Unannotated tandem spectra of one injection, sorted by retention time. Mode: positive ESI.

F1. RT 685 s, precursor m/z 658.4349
149.026 4
150.133 5
159.114 4
163.108 4
167.099 4
185.122 4
201.126 5
218.151 5
219.136 6
228.137 10
229.117 5
229.147 7
246.151 15
256.133 6
274.143 22
275.143 4
292.155 12
293.165 6
314.131 5
320.266 4
358.150 5
374.163 8
426.268 7
428.286 5
486.282 18
487.283 6
488.283 5
539.395 7
547.310 5
595.313 5
598.408 9
599.415 5
600.412 5
625.517 5
655.282 6
658.427 100

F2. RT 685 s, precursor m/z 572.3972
133.104 6
135.116 5
142.089 4
149.026 7
161.095 4
165.091 4
168.088 4
185.101 5
197.134 4
202.123 12
220.138 6
224.159 5
248.128 17
249.133 5
284.213 5
288.112 4
299.150 6
317.170 6
348.138 7
400.251 13
460.276 10
461.276 5
476.376 4
477.365 8
483.362 4
512.370 9
513.393 5
521.524 4
551.467 5
553.391 4
569.432 13
569.441 12
569.529 4
570.433 7
570.513 4
572.393 100

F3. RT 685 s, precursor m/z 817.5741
149.022 5
189.015 5
301.141 15
302.146 4
369.311 5
391.296 4
403.302 5
413.266 100
414.271 35
414.333 3
415.280 6
416.304 3
421.344 4
425.282 13
425.351 4
426.288 5
427.233 3
427.286 31
427.399 3
428.284 11
429.239 20
429.317 17
430.242 7
430.322 5
431.246 4
431.348 19
432.355 4
450.299 4
451.304 4
471.361 3
771.521 4
797.545 5
815.449 3
815.545 32
817.564 12

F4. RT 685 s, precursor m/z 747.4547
149.026 15
195.005 12
245.191 9
273.148 10
304.224 9
318.171 9
355.301 25
357.319 80
358.323 26
369.318 23
379.217 10
379.298 20
381.314 10
382.318 19
383.331 9
389.288 9
391.283 37
393.318 18
394.320 14
407.327 10
413.263 20
595.345 9
624.411 10
625.441 9
684.455 10
685.473 11
703.421 17
704.420 11
719.457 17
729.440 22
730.428 11
731.442 9
744.462 27
744.671 9
745.474 36
747.447 100

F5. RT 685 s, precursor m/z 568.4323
107.086 17
109.099 17
122.104 21
131.083 18
145.100 22
149.022 15
157.101 24
159.113 35
161.134 17
171.119 16
173.133 22
175.150 29
183.121 26
197.130 18
199.145 15
202.122 50
208.118 18
211.148 16
220.133 34
223.146 25
248.130 39
265.200 21
266.138 33
275.204 21
288.115 24
378.263 36
400.245 26
476.362 43
477.370 27
512.373 15
551.407 19
565.263 31
566.267 16
566.458 17
566.499 15
568.428 100

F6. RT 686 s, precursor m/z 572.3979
124.112 3
134.103 3
159.117 3
174.129 4
175.115 5
176.111 2
182.114 2
192.067 2
192.111 2
202.122 11
203.122 4
207.124 2
220.132 4
221.119 4
230.116 2
233.130 2
248.130 8
249.131 2
266.138 8
288.123 8
317.173 3
348.143 7
349.136 2
400.242 11
401.249 6
412.330 2
460.267 8
461.276 4
477.364 4
512.369 11
513.376 2
514.387 2
569.428 7
570.416 4
570.467 2
572.392 100

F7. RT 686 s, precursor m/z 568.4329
119.084 29
123.112 14
133.102 14
134.109 13
135.113 16
143.086 19
145.098 22
147.116 18
157.103 28
159.113 24
175.117 16
175.148 13
183.117 14
184.119 14
185.095 19
202.122 39
203.110 13
209.132 15
217.150 14
220.132 16
231.121 20
248.127 49
249.129 14
266.139 76
284.212 13
378.261 17
400.244 29
460.265 27
476.364 64
477.371 18
512.369 18
547.448 17
565.268 35
565.380 21
566.287 15
568.429 100

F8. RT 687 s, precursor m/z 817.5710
151.149 5
171.006 6
189.016 6
301.139 9
315.154 10
357.325 5
375.237 5
383.333 6
391.285 7
392.281 7
393.317 11
395.335 6
413.264 100
414.268 24
415.270 6
417.314 9
419.334 8
425.285 7
427.288 50
428.286 22
429.311 11
429.411 4
430.315 7
431.347 21
432.354 14
451.305 5
453.308 6
456.280 5
477.406 5
479.425 14
480.331 6
480.437 4
614.292 6
797.527 4
814.661 5
815.551 35

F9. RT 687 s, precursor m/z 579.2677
420.232 16
421.237 11
422.243 3
475.251 5
476.252 2
477.266 3
488.222 4
492.216 7
503.246 75
504.249 29
505.244 5
507.276 9
508.279 3
535.272 52
536.275 18
537.275 3
551.265 11
552.268 5
579.262 100

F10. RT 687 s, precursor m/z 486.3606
103.057 4
107.090 4
109.102 4
121.099 5
143.082 4
159.115 4
181.088 4
202.122 9
203.085 3
219.117 6
248.127 5
262.102 4
266.138 6
270.250 4
275.200 5
275.227 4
291.298 5
297.182 4
317.758 4
338.290 4
373.306 3
374.228 11
391.300 5
395.364 5
443.323 5
449.336 3
461.332 4
465.361 3
467.380 5
467.415 4
468.359 5
469.412 3
483.453 7
484.376 8
484.476 4
486.354 100

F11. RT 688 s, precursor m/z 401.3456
97.102 25
107.086 43
121.105 25
125.038 31
128.056 24
135.117 46
143.052 27
145.102 22
149.044 34
151.060 27
153.086 42
159.118 35
161.042 38
163.061 23
171.115 21
173.133 33
175.113 34
177.072 36
185.128 28
189.069 27
191.093 24
191.183 31
203.180 21
217.096 27
219.150 26
225.159 24
229.158 34
231.113 32
254.267 27
257.224 38
353.314 32
357.311 45
383.330 100
399.268 62
399.361 73
401.343 81

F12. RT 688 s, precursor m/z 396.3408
93.072 9
95.088 17
107.092 10
109.101 15
121.101 9
123.113 10
135.117 7
137.130 15
145.100 9
147.114 9
149.130 17
161.133 15
163.150 13
166.163 7
177.136 10
177.164 14
179.184 7
185.136 8
218.197 11
219.213 8
241.172 10
283.243 8
295.166 11
336.329 9
338.301 10
338.344 37
339.344 24
381.310 11
381.345 13
393.092 8
393.316 100
394.320 87

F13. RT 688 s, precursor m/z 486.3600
107.046 5
107.085 2
121.103 4
122.100 2
131.091 4
135.118 2
143.088 4
147.115 3
151.147 2
159.104 3
161.135 3
175.110 2
181.059 4
202.124 2
213.166 3
219.117 4
230.115 2
233.125 2
237.290 3
248.132 3
262.105 6
266.141 3
280.161 3
374.231 18
375.232 3
391.299 3
417.320 2
442.324 3
443.322 4
468.279 3
470.369 3
483.337 3
484.321 3
484.375 4
484.487 3
486.356 100

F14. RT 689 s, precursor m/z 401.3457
90.008 25
91.093 25
107.082 19
123.115 33
130.079 35
131.087 21
133.102 20
135.115 25
145.112 23
147.111 31
149.025 85
149.134 20
150.050 23
157.100 41
159.112 36
160.123 26
161.040 24
161.131 40
163.055 26
171.121 21
175.058 33
182.843 23
185.134 21
186.138 27
189.075 32
203.095 36
217.103 32
301.210 20
325.292 21
338.342 26
339.121 28
382.940 24
383.328 38
384.276 25
399.270 43
401.341 100

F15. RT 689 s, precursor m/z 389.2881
125.133 3
126.047 3
149.024 100
150.026 8
159.115 7
161.134 5
167.035 25
168.037 3
173.133 3
177.077 4
191.086 6
205.103 3
219.211 5
279.162 3
371.234 4
387.351 6
389.287 21

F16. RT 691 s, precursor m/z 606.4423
135.113 13
146.114 12
217.122 16
258.148 21
276.158 33
277.163 18
279.136 12
336.185 10
461.125 21
462.134 12
464.128 11
477.149 11
480.891 10
488.120 11
489.157 93
490.164 46
491.104 13
491.155 35
492.154 15
493.153 11
497.908 12
504.125 12
516.148 10
545.183 10
576.164 13
577.209 23
578.147 12
579.203 14
587.411 10
591.450 12
603.392 11
603.435 15
604.199 100
604.401 11
604.480 10
604.541 12

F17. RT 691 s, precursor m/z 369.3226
95.086 2
96.870 3
97.102 5
101.043 3
105.068 4
106.039 3
107.084 3
109.102 14
111.116 4
119.053 2
121.104 6
122.105 3
123.115 7
124.122 2
130.070 2
133.068 4
135.116 7
137.132 6
145.049 2
149.132 2
151.149 5
157.103 4
163.154 2
179.182 3
189.131 2
205.192 3
208.207 3
221.228 3
259.210 2
263.271 2
316.310 3
318.323 3
319.336 2
367.303 34
369.319 100

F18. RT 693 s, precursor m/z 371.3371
95.086 4
107.034 2
109.100 5
111.118 4
113.135 3
119.079 2
123.113 5
131.091 3
137.133 4
145.077 2
161.133 2
255.233 2
338.181 2
369.259 2
369.319 66
369.426 3
369.707 2
371.335 100

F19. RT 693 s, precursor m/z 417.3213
95.084 4
107.086 5
109.100 6
119.085 6
121.101 6
125.129 6
147.116 6
149.023 12
149.139 6
151.078 4
154.043 4
163.062 8
171.079 4
175.060 5
175.146 6
189.073 6
189.172 4
191.173 5
199.162 4
203.088 4
203.180 9
229.203 4
231.121 6
257.222 5
282.249 4
283.243 6
365.325 5
367.336 4
369.359 4
377.290 9
379.301 18
380.297 4
414.276 5
415.303 62
415.410 4
417.319 100

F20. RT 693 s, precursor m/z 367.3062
95.089 15
97.109 7
107.081 6
109.104 12
111.115 7
121.103 13
125.140 10
131.091 9
137.133 6
163.153 6
173.100 7
185.133 8
199.959 6
221.232 7
231.177 5
299.246 8
317.320 11
318.326 7
319.341 5
347.366 7
351.305 7
365.356 11
367.304 100

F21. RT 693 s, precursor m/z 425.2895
107.089 21
109.102 15
131.086 16
137.042 14
149.097 15
151.068 15
163.155 19
165.164 20
173.133 32
175.146 17
189.071 14
271.200 18
293.231 15
340.208 19
354.336 18
381.325 15
382.288 16
383.321 23
407.340 32
408.355 17
409.293 13
410.290 15
422.355 19
423.262 14
423.356 21
425.287 100

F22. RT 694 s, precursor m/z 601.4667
105.072 6
122.094 6
123.100 12
161.101 8
175.148 9
187.115 6
189.067 6
199.062 13
231.163 6
255.217 10
327.246 7
331.215 6
347.239 7
377.255 6
439.339 6
453.791 8
488.115 8
489.159 11
490.166 10
492.346 8
495.034 7
506.360 6
529.397 6
557.388 11
563.310 8
566.409 9
578.205 6
584.445 11
585.499 7
598.396 8
598.503 11
599.414 24
599.481 11
599.522 15
601.461 100

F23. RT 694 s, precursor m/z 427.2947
109.100 5
119.083 7
123.117 5
134.103 5
135.116 15
149.046 7
159.117 12
175.112 5
185.133 5
189.072 8
189.159 12
191.182 6
197.133 6
203.099 8
212.158 11
219.114 5
265.284 6
297.221 5
309.255 5
317.235 7
340.229 6
353.326 7
370.314 7
379.330 9
381.311 4
383.328 8
389.281 4
393.363 10
409.309 7
409.347 9
411.371 9
424.306 5
424.355 5
425.285 50
425.356 11
427.290 100

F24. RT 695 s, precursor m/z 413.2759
95.087 6
109.103 7
149.035 12
151.148 9
159.120 10
171.009 13
171.117 7
173.134 11
175.059 14
177.078 7
179.089 10
179.185 7
185.089 8
191.088 6
203.090 14
213.161 5
217.102 6
260.181 7
301.140 9
312.327 26
313.344 5
319.149 7
367.304 5
369.313 15
371.331 5
392.391 7
393.348 10
395.363 9
397.321 5
397.344 6
410.337 12
410.382 5
411.268 20
411.329 7
411.362 7
413.272 100

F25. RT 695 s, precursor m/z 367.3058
95.088 7
107.087 11
109.101 15
111.116 9
112.120 16
119.096 9
133.100 7
135.115 8
137.134 7
149.128 10
163.146 13
197.132 6
256.266 9
271.241 7
277.291 9
364.347 11
365.194 8
365.283 6
365.356 13
367.303 100

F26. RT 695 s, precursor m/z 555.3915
111.082 10
119.082 7
122.095 11
136.117 8
137.044 8
146.119 31
149.130 9
150.125 7
186.129 8
205.080 9
205.103 13
207.123 7
237.106 7
252.030 9
253.128 7
269.103 9
271.104 14
289.156 9
354.295 9
453.345 9
457.352 8
469.366 6
493.429 8
511.305 6
511.408 13
518.545 9
535.449 14
535.500 7
538.437 10
545.817 9
552.522 14
553.277 12
553.357 19
553.452 29
553.517 14
555.385 100

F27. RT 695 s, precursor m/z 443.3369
105.069 6
107.086 5
138.854 8
145.101 5
147.120 7
163.148 12
175.060 12
177.086 7
181.101 6
199.115 7
281.225 6
298.005 7
381.349 6
397.337 17
401.286 8
402.285 11
403.299 59
404.308 14
405.315 52
406.315 13
422.374 6
423.326 5
423.375 5
425.334 5
427.358 6
440.234 8
440.304 18
441.228 8
441.309 46
441.368 13
441.414 25
443.332 100

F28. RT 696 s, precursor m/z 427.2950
109.101 14
123.120 6
125.135 8
135.114 12
137.135 8
145.101 7
147.117 7
149.051 6
158.803 6
161.043 12
163.147 8
171.082 8
175.070 6
175.148 6
177.069 6
195.112 8
199.150 8
201.082 6
217.196 6
219.126 9
231.211 11
243.123 8
311.184 8
381.313 11
381.348 7
382.333 9
383.336 16
384.283 7
384.338 7
389.276 12
411.323 6
412.361 6
425.286 23
425.356 7
425.375 8
427.292 100

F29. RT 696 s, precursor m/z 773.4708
357.334 9
369.315 10
379.302 9
381.318 12
382.322 4
383.331 11
384.318 5
384.348 4
388.309 4
390.283 4
391.304 14
393.318 31
395.335 13
396.335 4
403.301 12
405.318 16
405.380 5
406.324 10
407.336 7
408.334 6
413.264 6
415.305 10
417.318 10
418.321 6
419.335 11
551.303 12
577.317 17
578.322 4
579.323 6
594.320 28
595.325 53
596.329 16
597.332 5
771.512 9
771.526 5
773.465 100

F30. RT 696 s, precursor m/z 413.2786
105.069 7
121.100 6
141.094 17
145.099 8
149.133 13
157.101 7
163.066 14
170.108 10
173.129 8
174.042 9
175.052 6
175.149 6
187.056 7
189.077 9
189.168 7
193.191 9
201.075 9
201.101 9
204.093 6
205.196 6
215.086 13
241.103 7
243.110 6
259.149 10
312.320 9
313.183 12
359.367 10
365.329 7
369.318 9
371.336 13
397.300 12
410.349 22
411.266 14
411.322 8
411.359 11
413.275 100

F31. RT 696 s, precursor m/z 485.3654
100.077 26
111.117 46
112.124 35
123.115 29
128.108 26
135.119 34
149.060 50
149.131 42
171.111 28
195.030 32
279.219 36
383.335 79
384.329 24
391.303 21
409.366 26
438.381 23
441.304 24
442.305 36
443.328 100
444.333 26
461.343 27
465.335 23
466.444 23
467.334 63
467.384 36
470.364 36
470.405 22
470.485 27
482.271 49
482.449 22
483.294 44
483.336 59
483.368 66
483.447 53

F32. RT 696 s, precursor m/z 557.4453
105.068 6
133.104 5
135.116 7
145.114 6
146.113 10
147.120 6
155.004 7
155.093 7
203.086 8
205.086 7
207.112 5
237.223 8
257.131 9
293.287 7
343.189 6
353.300 5
363.241 5
391.462 7
457.309 5
461.380 10
517.362 5
538.506 5
539.362 7
540.395 9
554.363 9
554.405 9
554.493 11
554.558 11
555.331 9
555.386 47
555.455 14
557.440 100

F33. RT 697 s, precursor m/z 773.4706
369.321 5
379.302 7
381.318 9
383.338 6
391.306 8
392.303 4
393.317 13
394.321 4
395.336 11
397.343 3
403.301 11
404.302 5
405.317 19
406.322 4
407.336 8
413.276 4
415.300 4
416.292 3
417.320 6
418.321 3
419.328 4
420.328 3
507.270 5
551.302 14
552.303 7
577.318 21
578.321 7
579.319 3
594.319 41
595.328 85
596.330 30
597.332 8
755.452 4
756.454 4
770.630 5
773.464 100

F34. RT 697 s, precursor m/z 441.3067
93.074 6
123.120 4
133.099 4
145.101 4
175.016 4
201.076 6
215.091 4
229.110 4
315.159 5
371.333 7
385.244 4
395.327 10
401.284 14
402.286 4
403.300 24
404.298 12
421.306 5
424.379 8
425.278 4
438.247 6
438.291 7
438.402 5
439.302 29
439.348 9
439.396 13
439.505 4
441.304 100

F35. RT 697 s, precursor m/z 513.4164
114.902 4
118.122 4
119.088 4
122.096 4
146.116 12
147.116 9
163.060 4
163.152 5
171.103 3
175.070 4
187.146 4
195.115 3
213.129 4
259.160 4
289.342 5
295.172 3
413.299 7
414.275 4
415.309 9
417.317 13
471.334 3
473.274 3
473.326 3
475.297 6
481.387 3
495.453 4
496.483 3
497.341 3
497.383 4
510.280 4
510.335 5
510.378 5
510.476 5
511.360 46
511.478 6
513.414 100

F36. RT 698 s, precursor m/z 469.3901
121.103 7
149.136 6
153.128 5
155.148 4
171.114 4
173.099 7
181.053 4
182.107 4
195.079 4
225.158 4
227.222 4
369.317 8
371.336 18
372.329 8
377.323 4
425.347 4
426.280 9
427.297 22
428.306 17
429.317 29
430.325 10
432.343 6
445.316 5
446.324 4
447.330 8
449.472 4
451.399 5
453.328 5
455.397 4
455.780 4
466.319 5
467.247 5
467.293 4
467.335 15
467.425 6
469.386 100

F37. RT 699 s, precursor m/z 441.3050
51.981 17
143.086 12
145.102 24
149.132 13
161.135 12
163.054 19
171.115 24
175.066 17
197.130 17
353.234 11
357.324 15
381.319 25
391.323 12
392.338 12
395.268 12
395.329 52
399.273 16
401.282 38
403.298 100
404.322 14
411.062 17
421.387 19
423.317 29
424.318 13
439.301 69
439.396 22

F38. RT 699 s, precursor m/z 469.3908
47.053 3
100.073 4
107.083 7
123.117 2
133.104 2
159.115 4
185.132 2
191.185 3
199.147 2
214.132 3
223.143 2
341.281 3
367.303 2
369.319 7
371.338 5
372.336 3
425.295 4
426.288 3
427.298 15
428.299 7
429.317 25
429.427 3
430.315 10
431.327 8
437.374 2
445.309 4
447.331 2
449.357 2
452.413 2
453.319 3
466.368 3
466.408 5
467.250 3
467.326 14
467.421 10
469.386 100

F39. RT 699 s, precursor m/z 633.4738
118.020 9
145.104 12
200.104 8
223.143 8
251.106 10
290.174 7
292.184 8
296.199 7
309.245 6
311.159 9
345.246 7
372.388 8
416.271 8
423.283 5
455.374 6
507.334 9
538.438 5
561.285 6
577.450 17
591.367 5
593.470 6
607.372 6
614.500 7
615.502 6
617.399 8
619.504 6
630.412 12
630.498 9
630.541 6
630.585 7
631.373 8
631.438 22
633.469 100

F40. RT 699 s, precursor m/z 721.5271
58.986 5
109.098 4
144.103 5
163.072 5
164.078 5
186.116 5
241.104 5
313.262 5
341.156 4
352.295 5
357.313 9
364.311 5
369.318 15
379.287 3
382.342 4
383.343 5
542.539 3
546.338 3
549.484 4
663.496 6
703.559 8
717.485 6
717.550 4
718.457 5
718.548 6
719.475 15
719.580 11
721.520 100

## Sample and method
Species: Cyanobacteria
Mass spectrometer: maXis
Study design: A crude extract library of field-collected marine cyanobacteria from Panama and the Red Sea, profiled by LC-MS/MS for natural product discovery. Each run is a different field collection, with no designed comparison between groups.
Preparation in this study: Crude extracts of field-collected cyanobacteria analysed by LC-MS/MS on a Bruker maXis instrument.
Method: maXis LC-MS/MS
Material: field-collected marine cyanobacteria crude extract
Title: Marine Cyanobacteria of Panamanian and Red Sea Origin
